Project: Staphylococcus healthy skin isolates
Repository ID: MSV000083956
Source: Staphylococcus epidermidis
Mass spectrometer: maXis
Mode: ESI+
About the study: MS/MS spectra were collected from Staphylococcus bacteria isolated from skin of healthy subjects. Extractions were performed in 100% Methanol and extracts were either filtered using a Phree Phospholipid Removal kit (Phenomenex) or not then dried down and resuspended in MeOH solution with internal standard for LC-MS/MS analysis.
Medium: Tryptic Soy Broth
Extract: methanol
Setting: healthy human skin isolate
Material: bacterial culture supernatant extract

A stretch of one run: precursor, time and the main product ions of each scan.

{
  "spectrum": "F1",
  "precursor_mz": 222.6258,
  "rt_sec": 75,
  "peaks": [[130.049, 100], [173.127, 63], [115.089, 45], [213.157, 31], [104.047, 30], [186.167, 28], [158.049, 27], [201.120, 27], [207.235, 21], [165.141, 20], [129.102, 20], [84.047, 19], [101.074, 19], [207.802, 18], [167.124, 18], [110.021, 17], [142.109, 17], [87.056, 17]]
}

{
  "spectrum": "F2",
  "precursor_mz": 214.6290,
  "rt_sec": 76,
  "peaks": [[130.053, 100], [213.124, 54], [185.127, 40], [196.119, 23], [157.134, 21], [127.085, 21], [158.116, 21], [169.135, 21], [171.158, 21], [212.155, 21], [132.053, 19], [168.097, 19], [130.093, 19], [87.098, 18], [115.083, 17], [213.091, 17], [102.058, 16], [182.075, 16]]
}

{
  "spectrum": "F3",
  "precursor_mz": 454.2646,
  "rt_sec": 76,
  "peaks": [[454.263, 100], [244.129, 75], [215.140, 45], [229.118, 30], [229.154, 23], [211.105, 22], [228.135, 21], [216.138, 11], [129.099, 9], [240.137, 8], [245.129, 8], [337.186, 6], [169.125, 6], [227.103, 6], [439.257, 6], [183.109, 5], [266.128, 5], [228.101, 5]]
}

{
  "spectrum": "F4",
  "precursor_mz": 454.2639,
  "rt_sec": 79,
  "peaks": [[244.129, 100], [454.265, 95], [215.138, 65], [228.133, 34], [229.121, 23], [229.153, 23], [211.111, 21], [180.078, 16], [116.068, 12], [229.095, 10], [439.253, 9], [227.102, 9], [240.133, 8], [452.221, 8], [436.231, 7], [216.140, 7], [230.113, 7], [120.067, 7]]
}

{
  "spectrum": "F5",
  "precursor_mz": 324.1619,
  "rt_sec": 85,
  "peaks": [[272.136, 100], [229.152, 53], [301.158, 33], [200.149, 17], [183.150, 15], [230.157, 13], [273.139, 13], [271.142, 12], [166.061, 11], [213.086, 11], [244.136, 10], [292.163, 10], [86.097, 9], [195.077, 8], [324.161, 8], [120.082, 7], [255.103, 6], [254.113, 6]]
}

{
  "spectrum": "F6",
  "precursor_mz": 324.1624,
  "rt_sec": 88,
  "peaks": [[272.135, 100], [229.154, 62], [301.156, 39], [183.148, 30], [213.091, 25], [200.150, 16], [273.135, 16], [292.159, 13], [210.087, 13], [174.135, 11], [120.079, 9], [183.125, 9], [271.150, 8], [212.104, 8], [231.160, 8], [230.160, 8], [115.087, 7], [255.113, 7]]
}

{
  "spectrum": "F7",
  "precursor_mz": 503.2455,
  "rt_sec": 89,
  "peaks": [[503.245, 100], [187.105, 78], [243.109, 65], [244.124, 41], [372.152, 35], [344.182, 29], [244.094, 25], [486.231, 18], [501.267, 17], [261.140, 16], [355.125, 15], [331.158, 13], [373.143, 11], [229.117, 11], [500.271, 11], [227.101, 11], [469.196, 10], [486.187, 10]]
}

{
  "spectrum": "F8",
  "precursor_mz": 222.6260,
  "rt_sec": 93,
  "peaks": [[130.050, 100], [173.128, 53], [201.122, 22], [84.044, 16], [115.086, 15], [185.162, 13], [131.055, 8], [166.126, 8], [147.075, 7], [102.049, 6], [202.127, 6], [217.089, 5], [213.085, 5], [177.115, 5], [101.070, 4], [214.112, 4], [213.162, 4], [183.143, 4]]
}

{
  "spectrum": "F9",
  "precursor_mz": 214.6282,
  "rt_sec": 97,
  "peaks": [[130.050, 100], [157.131, 32], [115.087, 30], [185.129, 27], [84.043, 21], [199.109, 21], [181.098, 12], [98.059, 10], [185.097, 10], [116.091, 10], [115.066, 9], [101.074, 8], [213.126, 7], [169.108, 7], [166.126, 6], [183.148, 6], [197.135, 6], [86.093, 6]]
}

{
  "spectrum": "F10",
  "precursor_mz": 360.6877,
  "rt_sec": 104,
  "peaks": [[116.070, 100], [360.688, 96], [110.071, 56], [227.177, 35], [129.103, 23], [251.147, 20], [244.130, 19], [227.066, 18], [156.077, 16], [132.106, 16], [226.121, 13], [201.129, 13], [186.110, 13], [176.116, 13], [227.104, 12], [117.073, 12], [181.092, 12], [130.111, 11]]
}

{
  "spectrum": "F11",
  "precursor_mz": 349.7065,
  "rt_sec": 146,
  "peaks": [[143.117, 100], [171.112, 94], [217.117, 77], [312.187, 55], [183.147, 50], [211.144, 36], [268.163, 27], [318.167, 21], [199.107, 18], [184.150, 12], [172.117, 10], [218.124, 9], [313.189, 8], [120.067, 8], [294.176, 8], [116.070, 7], [215.140, 7], [212.146, 6]]
}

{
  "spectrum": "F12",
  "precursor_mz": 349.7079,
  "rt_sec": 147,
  "peaks": [[171.113, 100], [143.117, 90], [183.147, 79], [217.119, 71], [312.192, 64], [199.143, 32], [318.168, 31], [199.105, 30], [156.076, 28], [186.087, 28], [211.146, 27], [285.130, 24], [244.163, 23], [120.081, 22], [244.127, 22], [171.147, 20], [236.102, 20], [198.124, 19]]
}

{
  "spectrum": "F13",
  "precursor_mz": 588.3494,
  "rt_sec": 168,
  "peaks": [[588.349, 100], [263.150, 43], [211.143, 30], [183.149, 22], [235.154, 19], [326.206, 15], [473.285, 14], [229.154, 9], [116.071, 6], [586.326, 5], [360.204, 5], [244.126, 5], [264.147, 5], [245.129, 5], [212.147, 4], [474.295, 4], [215.138, 4], [342.203, 4]]
}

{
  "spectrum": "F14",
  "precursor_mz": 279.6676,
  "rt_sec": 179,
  "peaks": [[120.080, 100], [199.143, 51], [166.086, 49], [171.150, 47], [263.137, 15], [167.089, 10], [103.055, 8], [197.127, 8], [121.085, 8], [200.156, 7], [171.114, 7], [167.120, 7], [266.191, 6], [182.113, 6], [170.135, 6], [195.110, 5], [169.132, 5], [201.120, 5]]
}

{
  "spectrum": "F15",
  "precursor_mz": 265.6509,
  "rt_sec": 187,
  "peaks": [[155.081, 100], [127.087, 72], [217.129, 37], [245.131, 28], [86.101, 24], [186.111, 24], [256.140, 21], [151.050, 15], [196.112, 15], [183.135, 14], [218.140, 14], [229.159, 14], [132.100, 13], [132.067, 12], [120.079, 12], [252.125, 12], [257.154, 12], [183.107, 11]]
}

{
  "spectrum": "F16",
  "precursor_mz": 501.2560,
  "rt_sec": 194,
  "peaks": [[230.113, 100], [215.139, 35], [173.128, 30], [116.069, 14], [231.112, 12], [226.118, 12], [340.160, 12], [201.121, 11], [337.222, 8], [453.233, 8], [216.142, 8], [229.150, 7], [183.149, 7], [217.133, 6], [365.213, 6], [308.192, 6], [198.125, 6], [136.075, 5]]
}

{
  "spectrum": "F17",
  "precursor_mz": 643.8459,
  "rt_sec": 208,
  "peaks": [[344.181, 100], [227.099, 18], [345.182, 16], [342.181, 13], [583.320, 13], [229.153, 12], [211.144, 10], [183.147, 9], [326.205, 9], [229.119, 9], [319.213, 8], [343.183, 8], [208.070, 7], [584.330, 7], [199.105, 7], [245.123, 6], [216.123, 6], [291.216, 6]]
}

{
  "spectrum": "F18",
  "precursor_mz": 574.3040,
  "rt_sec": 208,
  "peaks": [[215.138, 100], [116.070, 42], [229.153, 29], [195.111, 16], [215.106, 16], [247.142, 13], [328.224, 12], [187.106, 12], [219.143, 10], [216.143, 8], [409.242, 8], [329.228, 7], [244.128, 7], [211.145, 7], [360.223, 6], [230.111, 6], [572.341, 6], [213.156, 5]]
}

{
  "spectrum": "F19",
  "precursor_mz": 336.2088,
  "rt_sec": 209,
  "peaks": [[120.080, 100], [132.101, 77], [171.149, 50], [199.144, 40], [86.097, 25], [195.112, 22], [296.195, 15], [167.117, 13], [217.132, 12], [279.170, 12], [245.126, 10], [314.185, 10], [126.054, 9], [133.106, 8], [98.061, 7], [294.180, 7], [200.144, 7], [197.127, 6]]
}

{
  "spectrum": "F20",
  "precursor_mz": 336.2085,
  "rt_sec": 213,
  "peaks": [[120.080, 100], [171.149, 82], [132.101, 74], [314.182, 31], [195.120, 24], [217.125, 22], [86.093, 22], [294.186, 20], [279.175, 19], [197.128, 19], [296.197, 18], [195.102, 16], [98.061, 16], [121.082, 16], [199.144, 16], [245.125, 11], [266.184, 11], [334.151, 10]]
}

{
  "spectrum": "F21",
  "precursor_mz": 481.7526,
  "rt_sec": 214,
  "peaks": [[223.108, 100], [120.081, 94], [229.155, 56], [245.127, 48], [199.110, 32], [227.097, 32], [217.134, 31], [171.115, 25], [244.127, 16], [172.120, 13], [326.180, 13], [280.155, 12], [246.121, 12], [397.208, 12], [471.223, 11], [106.051, 11], [213.122, 11], [224.108, 9]]
}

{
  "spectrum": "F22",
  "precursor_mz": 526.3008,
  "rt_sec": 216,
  "peaks": [[526.301, 100], [215.137, 42], [229.153, 35], [395.228, 31], [171.090, 25], [227.156, 24], [312.172, 23], [116.069, 12], [158.082, 11], [284.173, 11], [524.284, 9], [250.150, 8], [413.217, 8], [268.147, 8], [197.130, 7], [217.132, 7], [396.229, 6], [235.148, 6]]
}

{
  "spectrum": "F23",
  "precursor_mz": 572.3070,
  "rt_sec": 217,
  "peaks": [[229.155, 100], [230.114, 24], [197.091, 20], [344.169, 16], [230.156, 16], [116.071, 11], [316.169, 11], [572.311, 11], [183.150, 10], [217.132, 9], [171.147, 8], [245.131, 7], [345.175, 5], [213.087, 5], [211.140, 5], [326.198, 5], [244.115, 5], [365.222, 5]]
}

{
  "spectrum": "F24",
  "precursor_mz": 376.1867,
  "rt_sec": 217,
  "peaks": [[174.128, 100], [263.140, 54], [231.145, 51], [229.157, 50], [217.131, 29], [230.154, 23], [168.100, 21], [259.148, 19], [136.073, 18], [281.182, 16], [312.695, 14], [116.067, 13], [164.111, 13], [245.150, 13], [98.089, 13], [106.068, 12], [195.149, 12], [233.160, 12]]
}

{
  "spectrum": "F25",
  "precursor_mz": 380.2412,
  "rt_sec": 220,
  "peaks": [[229.154, 100], [180.113, 56], [321.190, 22], [293.194, 12], [230.152, 10], [116.071, 6], [322.191, 6], [181.113, 4], [344.177, 4], [118.088, 4], [244.132, 4], [86.098, 3]]
}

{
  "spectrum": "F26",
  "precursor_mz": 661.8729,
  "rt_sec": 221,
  "peaks": [[245.114, 100], [229.156, 75], [383.229, 48], [244.129, 41], [660.336, 29], [230.112, 26], [496.307, 23], [116.071, 21], [529.297, 16], [659.343, 15], [384.235, 13], [246.113, 13], [344.180, 13], [185.165, 13], [296.194, 13], [286.170, 12], [211.143, 11], [231.099, 11]]
}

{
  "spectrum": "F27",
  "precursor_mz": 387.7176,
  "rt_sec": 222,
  "peaks": [[229.153, 100], [230.164, 15], [302.157, 14], [215.112, 12], [285.130, 11], [245.133, 10], [203.126, 9], [183.148, 9], [176.051, 8], [227.161, 8], [116.071, 8], [257.141, 8], [382.193, 8], [231.151, 8], [260.136, 7], [215.085, 7], [220.122, 7], [269.171, 7]]
}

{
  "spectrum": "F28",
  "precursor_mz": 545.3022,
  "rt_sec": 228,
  "peaks": [[229.155, 100], [383.228, 77], [300.188, 71], [201.121, 65], [173.127, 61], [326.203, 37], [463.252, 32], [286.177, 28], [116.068, 25], [384.235, 24], [244.127, 23], [230.152, 20], [263.142, 19], [464.260, 19], [255.171, 17], [245.128, 15], [245.114, 15], [301.186, 14]]
}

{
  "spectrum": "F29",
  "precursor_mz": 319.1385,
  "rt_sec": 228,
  "peaks": [[319.138, 100], [277.128, 21], [231.122, 17], [163.062, 6], [278.134, 4], [232.137, 2], [214.091, 2], [176.120, 2], [232.111, 2], [259.117, 2], [279.141, 2], [164.030, 1], [206.125, 1], [175.074, 1], [274.136, 1], [283.965, 1], [108.051, 1], [205.092, 1]]
}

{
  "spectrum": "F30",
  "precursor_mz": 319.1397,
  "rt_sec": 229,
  "peaks": [[319.137, 100], [277.127, 63], [231.131, 13], [181.048, 11], [108.042, 9], [301.089, 8], [232.126, 7], [163.049, 7], [183.143, 7], [175.089, 7], [188.115, 7], [277.088, 6], [291.112, 6], [219.087, 4], [246.099, 4], [273.132, 3], [234.093, 3], [302.275, 2]]
}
